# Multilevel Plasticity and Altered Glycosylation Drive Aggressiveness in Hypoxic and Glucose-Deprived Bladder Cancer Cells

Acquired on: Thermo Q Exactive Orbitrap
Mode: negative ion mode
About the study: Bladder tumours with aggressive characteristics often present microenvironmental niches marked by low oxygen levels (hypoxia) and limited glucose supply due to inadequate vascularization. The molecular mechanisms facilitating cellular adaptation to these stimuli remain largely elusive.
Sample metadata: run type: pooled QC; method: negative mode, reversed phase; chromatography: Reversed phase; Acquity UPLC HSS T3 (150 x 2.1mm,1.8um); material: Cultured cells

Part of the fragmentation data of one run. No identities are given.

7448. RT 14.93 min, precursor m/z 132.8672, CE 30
51.9704=2
68.9945=54
69.9016=3
90.0085=3
106.0037=6
112.9847=28
115.0029=5
115.9200=36
132.8673=100

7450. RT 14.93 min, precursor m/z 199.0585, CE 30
61.9872=100
164.8364=3
164.9301=4

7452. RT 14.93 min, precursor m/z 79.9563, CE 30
79.9563=100

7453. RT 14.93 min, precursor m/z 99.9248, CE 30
50.4067=2
61.6406=2
63.4443=2
63.6957=2
75.9807=2
80.2571=2
89.3509=2
99.9248=100

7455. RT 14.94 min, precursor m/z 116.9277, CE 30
66.0086=11
90.0086=3
99.9248=23
100.9251=2
116.9277=100

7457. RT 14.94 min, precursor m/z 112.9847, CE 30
68.9946=100
112.9846=3

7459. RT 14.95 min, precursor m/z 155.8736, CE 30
53.9511=3
57.9745=100
61.0189=3
66.0085=3
77.0054=24
80.9640=36
85.0032=41
93.0002=4
94.0889=4
108.9894=9
113.9255=8
155.8738=93

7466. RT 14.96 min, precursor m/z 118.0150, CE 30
66.0086=100
100.9252=7
118.0152=72

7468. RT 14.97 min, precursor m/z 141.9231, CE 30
99.9248=100
100.9251=7
109.9331=10
141.9232=7

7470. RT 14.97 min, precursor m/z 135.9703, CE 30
65.0135=9
66.0087=8
80.9641=6
93.0195=8
109.0512=7
109.9412=100
135.9705=20

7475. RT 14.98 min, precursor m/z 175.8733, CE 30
95.9158=100
164.9385=3

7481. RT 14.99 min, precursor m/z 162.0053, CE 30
61.9872=25
66.0086=56
115.9199=100
116.9203=11
118.0151=85
125.8991=12
127.8964=4

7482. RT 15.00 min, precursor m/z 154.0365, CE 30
66.0084=6
85.0033=81
87.9994=73
103.9940=6
127.0253=100

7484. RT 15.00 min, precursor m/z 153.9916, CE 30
56.0220=4
66.0085=7
85.0033=61
87.9994=55
96.9591=6
127.0253=100
153.9915=58

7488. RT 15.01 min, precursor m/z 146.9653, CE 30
57.9746=4
61.9872=100

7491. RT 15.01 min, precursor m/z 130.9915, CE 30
61.9872=100

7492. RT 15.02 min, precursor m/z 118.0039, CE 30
66.0086=100
100.9250=8
118.0043=13

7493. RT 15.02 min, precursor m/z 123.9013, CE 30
65.9972=4
91.0049=2
94.9800=3
96.0191=9
96.9589=10
105.8939=2
118.9699=3
123.9014=100

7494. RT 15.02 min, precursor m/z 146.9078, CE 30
57.9745=3
61.9872=100

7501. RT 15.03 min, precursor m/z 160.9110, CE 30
65.0132=2
66.0086=20
79.9563=2
90.0086=7
115.9199=48
116.9200=4
117.9181=12
118.0151=26
123.9015=12
125.8991=34
134.0369=2
134.0464=5
136.0668=2
160.9111=100

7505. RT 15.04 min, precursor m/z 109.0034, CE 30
81.9922=82
86.9749=39
109.0035=100

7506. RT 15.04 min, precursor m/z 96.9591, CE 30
78.9581=1
79.9562=4
81.1048=1
96.9591=100

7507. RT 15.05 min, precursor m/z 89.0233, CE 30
59.0120=5
61.1280=6
61.3290=5
61.5260=5
64.0253=5
70.2457=5
86.8200=6
89.0233=100

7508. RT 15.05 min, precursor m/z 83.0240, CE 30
55.0149=3
66.9576=4
77.9523=3
83.0240=100

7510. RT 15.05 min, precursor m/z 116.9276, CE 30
66.0086=14
90.0088=2
99.9248=26
100.9249=1
116.9277=100

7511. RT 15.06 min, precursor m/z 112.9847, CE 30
68.9946=100

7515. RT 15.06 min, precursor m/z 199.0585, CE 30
61.9872=100
164.9415=5

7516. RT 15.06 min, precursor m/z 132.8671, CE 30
50.9084=2
58.9688=3
68.9946=56
78.0465=3
81.9741=3
90.0094=3
106.0040=3
112.9847=11
115.9198=39
132.8671=100

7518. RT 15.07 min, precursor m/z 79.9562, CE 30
79.9562=100

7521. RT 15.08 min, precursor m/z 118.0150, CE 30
66.0086=100
100.9248=8
118.0152=79

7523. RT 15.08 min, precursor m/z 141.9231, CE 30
99.9248=100
100.9249=6
109.9331=8
141.9230=9

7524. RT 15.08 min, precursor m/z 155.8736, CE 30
57.9745=100
77.0055=19
79.9561=4
80.9642=29
85.0033=37
89.0235=5
93.0006=5
96.9588=5
108.9897=19
113.9254=14
155.8739=96

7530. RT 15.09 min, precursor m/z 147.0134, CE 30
57.9744=4
61.9871=100

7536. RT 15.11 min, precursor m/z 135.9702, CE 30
65.0132=5
65.9972=3
66.0088=8
80.9641=5
93.0197=4
109.9412=100
135.9704=19

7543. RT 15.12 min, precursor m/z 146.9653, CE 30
57.9745=4
61.9872=100

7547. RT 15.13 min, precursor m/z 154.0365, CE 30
66.0086=8
78.8955=3
85.0033=77
87.9994=73
96.0169=4
96.9590=7
127.0253=100
154.0367=4

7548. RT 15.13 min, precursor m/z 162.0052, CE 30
61.9872=25
66.0086=56
115.9200=100
116.9201=7
118.0152=76
118.9919=4
125.8993=12
127.8965=3

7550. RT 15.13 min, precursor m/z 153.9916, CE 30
66.0085=6
85.0032=76
87.9994=56
96.9591=7
102.0301=4
103.9821=4
127.0254=100
153.9919=45

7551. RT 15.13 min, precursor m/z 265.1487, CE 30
96.9591=100
164.9267=13
168.0129=6
176.2246=6
265.1486=85

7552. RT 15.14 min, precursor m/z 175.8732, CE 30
95.9158=100
164.9287=3

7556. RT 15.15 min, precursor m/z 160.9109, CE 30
61.9871=2
66.0086=15
90.0086=8
115.9199=57
116.9200=4
116.9277=3
117.9180=10
118.0150=29
123.9015=16
125.8992=39
134.0467=9
160.9111=100

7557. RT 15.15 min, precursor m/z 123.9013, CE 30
65.9971=3
79.9561=3
86.9446=2
87.0885=2
94.9797=7
96.0192=9
96.9590=3
97.9997=2
123.9012=100

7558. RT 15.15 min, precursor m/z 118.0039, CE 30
66.0086=100
100.9248=6
118.0040=13

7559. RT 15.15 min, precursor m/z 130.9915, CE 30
61.9872=100

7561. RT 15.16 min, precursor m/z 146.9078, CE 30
57.9745=4
61.9871=100

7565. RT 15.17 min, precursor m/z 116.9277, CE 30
66.0086=15
90.0087=4
99.9248=26
100.9251=2
116.9277=100

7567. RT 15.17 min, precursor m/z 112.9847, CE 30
68.9946=100
112.9849=3

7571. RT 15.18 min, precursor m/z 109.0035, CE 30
63.9384=35
65.0132=44
66.0083=37
81.9922=100

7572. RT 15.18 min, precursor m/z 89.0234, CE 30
61.4747=6
63.9510=5
89.0234=100

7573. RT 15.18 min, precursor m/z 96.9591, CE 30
72.9432=1
79.9562=6
89.0601=1
96.9591=100

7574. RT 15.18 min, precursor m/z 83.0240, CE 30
53.1371=3
65.5511=3
74.4457=4
75.8115=3
80.5633=3
83.0240=100

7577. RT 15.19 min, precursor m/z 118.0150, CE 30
66.0086=100
100.9249=9
118.0153=75

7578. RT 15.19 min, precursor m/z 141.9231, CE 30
99.9249=100
100.9250=7
109.9331=7
141.9232=7

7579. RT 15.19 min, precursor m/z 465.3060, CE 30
56.0827=4
96.9590=100
164.8751=8
164.9199=9
164.9320=8
205.1620=6
271.8025=6
279.0789=5
303.3126=5
316.2551=6
345.8406=6
432.0026=8
447.3594=6
465.3070=53

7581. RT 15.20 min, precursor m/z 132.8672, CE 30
68.9946=48
90.0087=4
106.0037=4
112.9849=23
115.0024=4
115.9201=34
132.8672=100

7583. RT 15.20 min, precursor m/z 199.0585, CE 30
61.9872=100
164.9215=3
164.9337=4

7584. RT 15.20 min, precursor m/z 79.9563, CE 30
75.0696=1
79.9563=100

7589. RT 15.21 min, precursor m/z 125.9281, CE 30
94.9799=2
125.9281=100

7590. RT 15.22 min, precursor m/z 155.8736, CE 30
57.9745=100
77.0055=24
80.9640=35
85.0032=38
93.0005=6
108.9899=7
109.0159=4
113.9251=7
155.8740=87

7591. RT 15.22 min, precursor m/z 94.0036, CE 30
53.3737=16
67.0003=18
79.9561=22
92.4276=17
94.0036=100

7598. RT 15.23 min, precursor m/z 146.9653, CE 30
57.9745=5
61.9872=100

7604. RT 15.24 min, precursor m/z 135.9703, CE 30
65.0133=7
66.0085=8
80.9639=4
93.0196=5
109.0510=5
109.9411=100
135.9704=22

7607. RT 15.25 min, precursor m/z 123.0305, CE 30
61.6027=8
65.9971=9
96.0193=100
115.8111=10

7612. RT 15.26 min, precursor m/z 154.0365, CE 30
66.0085=9
68.0107=4
68.9945=4
85.0033=72
87.9993=66
96.9590=5
102.0297=5
122.0822=4
127.0253=100
154.0371=6

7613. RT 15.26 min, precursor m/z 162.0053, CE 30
61.9871=32
66.0086=50
115.9198=100
116.9203=8
118.0151=71
118.9922=3
125.8993=9
127.8965=4

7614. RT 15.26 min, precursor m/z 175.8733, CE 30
95.9157=100

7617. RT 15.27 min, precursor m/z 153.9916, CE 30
63.0474=4
66.0086=17
70.0405=5
85.0033=69
87.9994=62
96.9590=7
102.0304=6
127.0253=100
153.9916=47

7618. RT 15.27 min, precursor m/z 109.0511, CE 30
63.9892=69
66.0085=100
71.0827=64
81.9923=75
109.0513=86

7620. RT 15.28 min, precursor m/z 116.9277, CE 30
66.0085=13
90.0086=1
99.9249=28
100.9251=1
116.9277=100

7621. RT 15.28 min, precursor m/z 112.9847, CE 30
68.9946=100
112.9848=4

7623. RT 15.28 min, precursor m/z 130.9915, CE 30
61.9872=100
130.9919=3

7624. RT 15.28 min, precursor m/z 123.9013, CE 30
65.9971=2
79.9563=3
94.9797=4
96.0192=9
96.9591=8
123.9013=100

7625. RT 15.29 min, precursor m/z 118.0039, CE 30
66.0086=100
100.9248=8
118.0042=15

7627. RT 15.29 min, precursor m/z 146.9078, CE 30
57.9744=4
61.9871=100
